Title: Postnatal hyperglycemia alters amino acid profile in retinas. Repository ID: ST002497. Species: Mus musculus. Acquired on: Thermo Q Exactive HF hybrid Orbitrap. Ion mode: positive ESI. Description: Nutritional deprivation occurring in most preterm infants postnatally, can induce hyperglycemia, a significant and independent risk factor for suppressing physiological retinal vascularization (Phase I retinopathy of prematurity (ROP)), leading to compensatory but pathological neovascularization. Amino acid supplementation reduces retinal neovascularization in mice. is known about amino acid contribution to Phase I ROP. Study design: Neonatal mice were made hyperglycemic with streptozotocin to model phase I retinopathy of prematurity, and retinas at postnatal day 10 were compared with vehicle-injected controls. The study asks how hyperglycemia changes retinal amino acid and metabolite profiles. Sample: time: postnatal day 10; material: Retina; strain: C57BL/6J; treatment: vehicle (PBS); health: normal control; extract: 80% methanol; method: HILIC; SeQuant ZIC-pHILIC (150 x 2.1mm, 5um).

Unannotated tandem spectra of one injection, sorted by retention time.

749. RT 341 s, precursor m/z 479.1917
58.0659 : 3.7
72.0816 : 4.6
123.0112 : 3.8
212.0952 : 100.0
479.1901 : 3.4

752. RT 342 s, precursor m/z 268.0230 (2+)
119.0355 : 4.1
136.0618 : 100.0

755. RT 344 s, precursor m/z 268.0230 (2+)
119.0355 : 3.4
136.0618 : 100.0

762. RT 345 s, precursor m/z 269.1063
119.0355 : 3.8
120.0395 : 3.1
136.0619 : 100.0
137.0663 : 83.2
269.1067 : 59.3

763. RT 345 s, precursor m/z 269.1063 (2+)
119.0355 : 4.0
120.0396 : 3.3
136.0619 : 100.0
137.0662 : 82.1
269.1066 : 55.0

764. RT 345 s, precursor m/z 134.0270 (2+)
58.9958 : 10.7
86.9907 : 3.6
88.0222 : 100.0
134.0273 : 17.9

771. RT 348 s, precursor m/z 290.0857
126.0789 : 2.6
157.0748 : 3.0
279.2473 : 2.9
290.0859 : 100.0

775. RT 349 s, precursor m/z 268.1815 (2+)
119.0355 : 3.6
136.0618 : 100.0

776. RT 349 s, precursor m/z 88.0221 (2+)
55.3132 : 1.7
58.9958 : 36.7
61.0114 : 11.6
62.6979 : 1.8
70.0659 : 3.5
72.9991 : 2.0
77.0208 : 1.6
88.0222 : 100.0
106.3879 : 2.0

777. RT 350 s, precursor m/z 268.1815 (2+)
119.0356 : 3.8
136.0618 : 100.0

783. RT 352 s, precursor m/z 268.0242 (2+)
119.0355 : 3.7
136.0618 : 100.0

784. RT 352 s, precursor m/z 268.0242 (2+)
119.0355 : 4.1
136.0618 : 100.0

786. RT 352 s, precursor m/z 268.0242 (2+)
119.0355 : 4.0
136.0618 : 100.0

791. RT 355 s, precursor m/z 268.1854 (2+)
119.0356 : 3.9
136.0618 : 100.0

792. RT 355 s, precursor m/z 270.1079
119.0353 : 4.1
136.0618 : 100.0
137.0663 : 31.4
138.0613 : 3.6
138.0686 : 9.2
270.1086 : 40.2

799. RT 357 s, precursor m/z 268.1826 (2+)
119.0355 : 3.8
136.0618 : 100.0

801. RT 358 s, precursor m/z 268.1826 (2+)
119.0355 : 3.1
136.0618 : 100.0

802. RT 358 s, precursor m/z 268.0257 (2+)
119.0354 : 4.5
136.0618 : 100.0

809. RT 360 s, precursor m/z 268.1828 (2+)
119.0356 : 4.1
136.0619 : 100.0

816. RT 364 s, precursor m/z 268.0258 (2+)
119.0355 : 4.5
136.0618 : 100.0

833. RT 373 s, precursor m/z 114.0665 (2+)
51.2934 : 1.9
71.5061 : 2.3
79.0544 : 2.8
86.0720 : 14.1
114.0666 : 100.0

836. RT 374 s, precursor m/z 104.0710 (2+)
50.6938 : 25.3
57.0344 : 32.8
60.0818 : 34.6
61.7032 : 32.2
74.5347 : 28.0
86.0608 : 100.0
99.4967 : 29.5
104.0709 : 43.4
108.1588 : 24.8

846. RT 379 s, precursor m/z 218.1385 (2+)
57.0343 : 4.4
60.0816 : 15.5
85.0290 : 100.0
159.0652 : 19.9
218.1386 : 63.9

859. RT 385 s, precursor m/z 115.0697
54.0097 : 2.8
87.0692 : 5.1
87.0750 : 11.5
115.0705 : 100.0

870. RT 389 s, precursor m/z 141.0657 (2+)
68.0500 : 3.8
95.0610 : 100.0
141.0661 : 19.8

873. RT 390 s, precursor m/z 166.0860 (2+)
93.0704 : 3.2
103.0547 : 16.9
120.0810 : 100.0
124.0509 : 6.5
149.0460 : 12.8

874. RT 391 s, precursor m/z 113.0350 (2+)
55.8480 : 1.5
70.0295 : 49.0
85.8099 : 1.6
86.1962 : 1.7
95.0244 : 4.3
95.0613 : 2.1
96.0085 : 36.2
97.1457 : 1.7
100.5257 : 1.5
113.0349 : 100.0

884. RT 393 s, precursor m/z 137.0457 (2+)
55.0299 : 2.7
56.5473 : 0.6
67.0299 : 0.7
76.1302 : 0.5
82.0406 : 3.0
83.9767 : 0.6
88.3553 : 0.6
90.1454 : 0.6
92.0252 : 0.8
94.0404 : 5.1
110.0353 : 9.3
119.0355 : 9.5
131.2754 : 0.6
137.0459 : 100.0

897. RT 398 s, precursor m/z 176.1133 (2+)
111.0815 : 18.6
129.1048 : 100.0
176.1138 : 6.9

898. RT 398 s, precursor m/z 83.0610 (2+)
56.5453 : 35.1
56.5487 : 43.1
59.3205 : 43.5
83.0609 : 100.0
88.3571 : 45.2
100.5282 : 48.5

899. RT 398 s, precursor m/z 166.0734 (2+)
93.0705 : 3.1
103.0547 : 17.2
120.0810 : 100.0

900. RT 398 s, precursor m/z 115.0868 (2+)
70.0659 : 100.0
97.0767 : 6.2
115.0868 : 13.8

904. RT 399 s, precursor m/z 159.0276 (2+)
56.2819 : 3.2
62.6566 : 3.6
70.0659 : 6.6
84.7918 : 3.1
85.0290 : 23.5
85.3411 : 3.0
115.4060 : 4.0
141.2485 : 3.4
159.0278 : 100.0

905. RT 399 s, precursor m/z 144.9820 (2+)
62.9299 : 48.9
121.9665 : 100.0
144.9823 : 8.2

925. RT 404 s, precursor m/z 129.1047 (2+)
57.0527 : 2.8
83.0594 : 1.5
98.0782 : 6.1
100.0939 : 6.6
101.0696 : 4.3
111.0815 : 38.3
129.1048 : 100.0

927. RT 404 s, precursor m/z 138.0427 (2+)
55.0299 : 21.4
56.0331 : 12.1
67.0299 : 5.9
68.0333 : 9.4
82.0407 : 14.8
83.0441 : 20.4
93.0283 : 6.5
94.0406 : 16.2
95.0376 : 13.9
95.0440 : 48.9
110.0353 : 32.1
111.0322 : 12.0
111.0390 : 86.9
120.0396 : 100.0

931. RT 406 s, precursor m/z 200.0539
159.0278 : 100.0

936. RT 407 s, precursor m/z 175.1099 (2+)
72.0815 : 3.0
110.0781 : 17.1
128.1013 : 100.0
129.1049 : 8.5
175.1105 : 7.9

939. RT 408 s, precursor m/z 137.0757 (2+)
55.0299 : 23.4
67.0299 : 11.1
82.0406 : 28.4
92.0249 : 7.7
94.0406 : 56.2
110.0353 : 100.0
119.0356 : 97.0

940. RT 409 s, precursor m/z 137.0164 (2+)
55.0299 : 25.2
67.0298 : 10.3
82.0407 : 29.3
92.0250 : 8.6
94.0406 : 57.0
110.0353 : 100.0
119.0355 : 99.3

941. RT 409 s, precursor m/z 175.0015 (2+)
99.0904 : 3.1
110.0782 : 17.8
128.1013 : 100.0
129.1048 : 8.7
139.0757 : 3.8

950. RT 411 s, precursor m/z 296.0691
159.0279 : 100.0
160.0320 : 73.7
216.0237 : 13.6

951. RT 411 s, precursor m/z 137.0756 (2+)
55.0299 : 19.1
67.0298 : 10.7
82.0406 : 28.6
92.0250 : 8.0
94.0405 : 53.4
110.0353 : 100.0
119.0355 : 96.1

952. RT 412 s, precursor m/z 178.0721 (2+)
94.0405 : 3.2
110.0354 : 7.4
119.0355 : 5.8
129.1048 : 3.5
137.0459 : 100.0

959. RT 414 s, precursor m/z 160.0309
63.0928 : 9.8
103.9474 : 11.2
119.0355 : 69.3
137.0455 : 10.9
160.0310 : 100.0

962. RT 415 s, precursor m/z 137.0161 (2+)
55.0299 : 23.7
67.0297 : 10.1
82.0406 : 27.5
92.0250 : 7.3
94.0405 : 55.1
110.0353 : 100.0
119.0355 : 91.9

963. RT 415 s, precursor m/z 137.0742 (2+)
55.0298 : 23.8
67.0298 : 9.7
82.0407 : 28.8
92.0250 : 8.7
94.0406 : 53.1
110.0353 : 100.0
119.0355 : 97.2

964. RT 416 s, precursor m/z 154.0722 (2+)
51.3057 : 23.4
72.4304 : 20.9
81.7814 : 20.2
88.3544 : 23.4
98.7128 : 22.4
102.5839 : 19.2
107.9729 : 19.5
112.5012 : 18.8
116.1845 : 23.8
119.3165 : 19.1
135.3289 : 22.4
137.0456 : 100.0
146.5798 : 20.8
158.4557 : 22.2

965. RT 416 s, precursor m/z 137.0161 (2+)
55.0299 : 24.0
67.0298 : 11.1
82.0406 : 31.0
92.0249 : 8.5
94.0405 : 57.8
110.0353 : 100.0
119.0355 : 92.7

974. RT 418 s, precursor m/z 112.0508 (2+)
63.9468 : 0.9
67.0296 : 1.7
68.0139 : 1.5
69.0454 : 6.9
80.4782 : 0.9
80.8861 : 1.0
94.0405 : 3.9
95.0245 : 26.3
95.0608 : 2.6
112.0509 : 100.0

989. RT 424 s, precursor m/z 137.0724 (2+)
55.0299 : 23.6
67.0299 : 9.9
82.0407 : 27.3
92.0247 : 8.0
94.0406 : 58.3
110.0353 : 100.0
119.0355 : 96.5

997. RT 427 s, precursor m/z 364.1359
86.5851 : 3.2
95.0248 : 5.6
107.7091 : 3.4
112.0509 : 100.0
212.5336 : 41.0
228.0987 : 16.6
353.4435 : 3.3

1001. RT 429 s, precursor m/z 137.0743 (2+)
55.0298 : 22.6
67.0298 : 10.0
82.0407 : 25.2
92.0248 : 7.9
94.0405 : 59.4
110.0353 : 100.0
119.0355 : 92.1

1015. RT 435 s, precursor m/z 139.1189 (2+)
81.0454 : 5.7
92.1109 : 100.0
139.1190 : 3.6

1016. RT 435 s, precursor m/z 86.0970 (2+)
78.2703 : 12.4
86.0971 : 100.0
90.2372 : 11.8

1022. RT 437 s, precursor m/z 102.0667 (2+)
51.2888 : 45.9
53.0265 : 43.3
57.4378 : 42.0
61.0404 : 100.0
93.4016 : 50.4

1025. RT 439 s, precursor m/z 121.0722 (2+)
55.0017 : 3.4
55.0220 : 3.1
61.0404 : 100.0
65.6158 : 3.2
66.3471 : 3.2
95.7727 : 3.7

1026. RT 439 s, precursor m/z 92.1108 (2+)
50.9000 : 25.0
61.8557 : 28.7
92.1106 : 100.0
100.5308 : 30.1

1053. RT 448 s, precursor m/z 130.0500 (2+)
56.0503 : 6.9
84.0450 : 100.0
130.0501 : 15.3

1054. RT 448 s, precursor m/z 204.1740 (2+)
57.0343 : 3.1
60.0815 : 18.9
85.0290 : 100.0
145.0496 : 18.3

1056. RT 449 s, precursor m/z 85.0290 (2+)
50.4772 : 2.3
51.2908 : 2.7
57.0342 : 12.1
69.6908 : 1.9
73.6209 : 1.8
85.0291 : 100.0
88.3583 : 2.3
90.2132 : 2.0

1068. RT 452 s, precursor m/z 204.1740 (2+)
57.0343 : 3.4
60.0816 : 19.8
85.0291 : 100.0
145.0496 : 19.0

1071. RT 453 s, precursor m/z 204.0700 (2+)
60.0816 : 19.4
85.0291 : 100.0
145.0496 : 19.0

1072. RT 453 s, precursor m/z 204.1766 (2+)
57.0343 : 3.0
60.0816 : 19.6
85.0291 : 100.0
145.0496 : 19.5

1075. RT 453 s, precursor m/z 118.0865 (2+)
58.0659 : 31.0
59.0737 : 21.9
118.0866 : 100.0

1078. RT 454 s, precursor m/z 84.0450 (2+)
56.0503 : 56.3
66.8448 : 1.9
68.0044 : 2.0
71.7642 : 2.1
78.0296 : 2.1
84.0451 : 100.0

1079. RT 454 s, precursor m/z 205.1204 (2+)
57.0343 : 3.6
60.0815 : 22.9
61.0849 : 10.4
85.0290 : 100.0
86.0324 : 75.8
145.0496 : 11.3
145.1055 : 3.2
146.0529 : 21.3

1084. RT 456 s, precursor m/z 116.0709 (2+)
51.7097 : 3.9
56.0503 : 89.9
56.5483 : 4.4
58.8279 : 3.9
70.0658 : 8.3
72.6087 : 3.9
84.0451 : 100.0
93.7063 : 4.4
94.1582 : 4.2
101.9132 : 3.9
116.0704 : 6.1
133.8418 : 4.4

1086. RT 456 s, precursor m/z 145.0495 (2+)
57.0342 : 7.5
61.0293 : 10.4
62.9298 : 33.9
71.0133 : 6.1
71.0498 : 12.9
83.8528 : 5.6
85.0291 : 100.0
95.0133 : 33.1
99.0445 : 38.5
113.0236 : 11.4
121.9664 : 51.9
133.8389 : 6.2
135.5042 : 5.8
145.0499 : 45.0

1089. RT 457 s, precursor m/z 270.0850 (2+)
94.0405 : 3.0
110.0353 : 5.6
111.0390 : 3.0
119.0354 : 3.5
137.0458 : 100.0
138.0501 : 83.3

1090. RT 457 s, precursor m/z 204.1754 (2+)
57.0343 : 3.6
60.0815 : 18.2
85.0291 : 100.0
145.0496 : 16.3

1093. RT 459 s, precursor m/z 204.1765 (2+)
57.0343 : 3.4
60.0816 : 18.9
85.0290 : 100.0
145.0496 : 18.5

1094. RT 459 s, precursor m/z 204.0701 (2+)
60.0816 : 20.3
85.0291 : 100.0
145.0496 : 20.7

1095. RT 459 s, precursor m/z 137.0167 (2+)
55.0298 : 24.0
67.0298 : 9.1
82.0406 : 27.8
92.0250 : 6.3
94.0405 : 47.6
110.0353 : 100.0
119.0355 : 82.8

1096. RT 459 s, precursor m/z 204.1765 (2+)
60.0815 : 19.9
85.0290 : 100.0
145.0496 : 17.6

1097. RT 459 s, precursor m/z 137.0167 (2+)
55.0299 : 25.8
67.0299 : 8.3
82.0407 : 34.4
92.0253 : 7.8
94.0406 : 47.8
110.0353 : 100.0
119.0355 : 90.7

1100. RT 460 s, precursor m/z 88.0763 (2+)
70.0659 : 37.6
88.0763 : 100.0

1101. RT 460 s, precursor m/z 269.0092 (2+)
110.0354 : 4.8
119.0355 : 4.0
137.0458 : 100.0

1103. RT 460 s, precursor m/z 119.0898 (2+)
58.0659 : 12.8
59.0694 : 17.9
59.0737 : 9.9
60.0771 : 16.1
67.0443 : 0.8
104.0320 : 0.8
119.0902 : 100.0
135.6179 : 0.9
139.6144 : 0.8

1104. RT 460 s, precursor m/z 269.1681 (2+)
110.0353 : 4.0
119.0355 : 3.4
137.0458 : 100.0

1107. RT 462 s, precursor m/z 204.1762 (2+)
60.0816 : 20.5
85.0290 : 100.0
145.0496 : 17.9

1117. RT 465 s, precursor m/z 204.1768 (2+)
60.0815 : 19.4
85.0291 : 100.0
145.0496 : 18.9

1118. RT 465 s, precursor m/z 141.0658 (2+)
68.0501 : 4.5
81.0454 : 65.1
95.0610 : 26.0
121.3672 : 3.2
123.0556 : 100.0
141.0660 : 21.0

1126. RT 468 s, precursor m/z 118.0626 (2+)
58.0659 : 100.0
59.0737 : 83.9

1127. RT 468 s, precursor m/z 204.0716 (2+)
57.0342 : 3.0
60.0815 : 19.2
85.0290 : 100.0
145.0496 : 18.6

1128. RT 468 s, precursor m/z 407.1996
110.0354 : 3.8
124.1655 : 4.2
137.0460 : 100.0
212.0632 : 18.5
212.0892 : 36.4
238.9103 : 3.6
269.0881 : 20.7
303.3114 : 7.4
353.4198 : 5.0

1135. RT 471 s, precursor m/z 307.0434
96.0321 : 3.6
105.8853 : 3.8
133.8374 : 4.6
175.0024 : 15.9
307.0443 : 100.0

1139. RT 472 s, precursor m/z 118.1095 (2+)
58.0659 : 100.0
59.0737 : 82.8

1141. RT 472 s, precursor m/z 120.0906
54.9357 : 1.3
58.0659 : 27.8
59.0692 : 5.1
59.0736 : 24.2
60.0725 : 1.6
60.0769 : 3.1
61.0804 : 1.8
115.9478 : 1.6
120.0911 : 100.0

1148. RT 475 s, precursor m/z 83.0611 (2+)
55.1093 : 34.7
70.2173 : 38.2
78.2664 : 35.9
79.6774 : 37.7
83.0612 : 100.0
95.9702 : 37.1

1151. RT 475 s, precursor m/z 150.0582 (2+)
56.0503 : 100.0
61.0114 : 61.5
74.0244 : 7.0
74.0608 : 5.9
84.0451 : 3.3
87.0270 : 9.7
102.0555 : 23.0
104.0534 : 95.8
133.0320 : 65.2
150.0585 : 16.1
